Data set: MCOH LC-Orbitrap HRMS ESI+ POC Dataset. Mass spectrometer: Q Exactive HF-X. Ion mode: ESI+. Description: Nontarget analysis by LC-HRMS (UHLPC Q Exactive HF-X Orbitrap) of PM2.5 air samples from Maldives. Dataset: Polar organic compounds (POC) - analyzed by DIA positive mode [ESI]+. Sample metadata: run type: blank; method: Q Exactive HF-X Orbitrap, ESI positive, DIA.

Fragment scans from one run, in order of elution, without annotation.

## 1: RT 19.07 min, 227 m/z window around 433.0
55.055:1.000
100.116:0.785
98.988:0.377
299.062:0.324
83.093:0.297
73.047:0.277
210.149:0.229
57.070:0.216
107.050:0.206
340.358:0.200
182.154:0.160
91.063:0.160
81.077:0.137
67.054:0.126

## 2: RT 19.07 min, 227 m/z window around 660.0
549.488:1.000
100.116:0.892
182.154:0.435
57.070:0.401
550.492:0.392
55.055:0.349
95.090:0.289
83.093:0.275
81.077:0.270
210.149:0.268
551.502:0.251
69.070:0.250
67.054:0.250
71.086:0.190

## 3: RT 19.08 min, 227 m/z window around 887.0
198.975:1.000
164.931:0.624
91.063:0.495
167.056:0.406
73.047:0.330
95.090:0.329
184.074:0.324
81.077:0.240
109.101:0.228
128.954:0.203
83.093:0.189
237.080:0.182
71.086:0.167
164.921:0.161

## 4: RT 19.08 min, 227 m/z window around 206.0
100.116:1.000
78.999:0.302
55.055:0.223
62.982:0.207
107.050:0.162
98.988:0.148
83.093:0.111
95.054:0.098
101.118:0.070
91.060:0.069
79.059:0.066
59.049:0.061
53.039:0.059
81.077:0.058

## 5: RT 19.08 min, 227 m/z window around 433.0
55.055:1.000
100.116:0.742
98.988:0.350
83.093:0.296
299.062:0.238
73.047:0.213
57.070:0.211
210.149:0.209
107.050:0.185
182.154:0.172
340.358:0.141
81.077:0.133
67.054:0.133
111.044:0.133

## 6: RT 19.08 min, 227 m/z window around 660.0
100.116:1.000
549.488:0.913
182.154:0.512
57.070:0.382
55.055:0.366
550.492:0.347
210.149:0.315
83.093:0.292
95.090:0.276
81.077:0.266
69.070:0.257
67.054:0.248
551.502:0.247
209.165:0.206

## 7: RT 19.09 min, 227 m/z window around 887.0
198.975:1.000
164.930:0.599
91.063:0.440
167.056:0.392
184.074:0.338
95.090:0.338
73.047:0.290
81.077:0.252
109.101:0.250
128.954:0.222
237.080:0.218
83.093:0.186
249.158:0.181
71.086:0.169

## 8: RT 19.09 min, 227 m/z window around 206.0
100.116:1.000
78.999:0.301
55.055:0.241
62.982:0.190
98.988:0.156
107.051:0.146
83.093:0.124
95.054:0.110
91.060:0.076
101.118:0.073
79.059:0.070
59.049:0.064
67.054:0.062
81.077:0.057

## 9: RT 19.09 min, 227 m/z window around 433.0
55.055:1.000
100.116:0.788
98.988:0.345
83.093:0.319
299.062:0.219
210.149:0.210
107.050:0.200
57.070:0.197
73.047:0.189
182.154:0.171
111.044:0.140
81.077:0.132
91.063:0.121
340.358:0.115

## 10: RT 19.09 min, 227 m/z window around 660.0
100.116:1.000
549.488:0.822
182.154:0.488
57.070:0.377
210.149:0.327
550.492:0.318
55.055:0.317
83.093:0.297
95.090:0.267
81.077:0.266
551.502:0.258
69.070:0.251
67.054:0.237
209.165:0.219

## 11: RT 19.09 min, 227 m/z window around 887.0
198.975:1.000
164.930:0.590
91.063:0.444
95.090:0.381
167.056:0.379
184.074:0.364
128.954:0.293
73.047:0.285
81.077:0.259
109.101:0.259
237.080:0.216
83.093:0.212
71.086:0.178
299.062:0.171

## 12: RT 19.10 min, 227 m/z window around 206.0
100.116:1.000
78.999:0.293
62.982:0.224
55.055:0.219
107.051:0.163
98.988:0.138
83.093:0.122
95.054:0.111
91.060:0.083
59.049:0.078
101.118:0.068
79.059:0.067
57.070:0.062
149.060:0.059
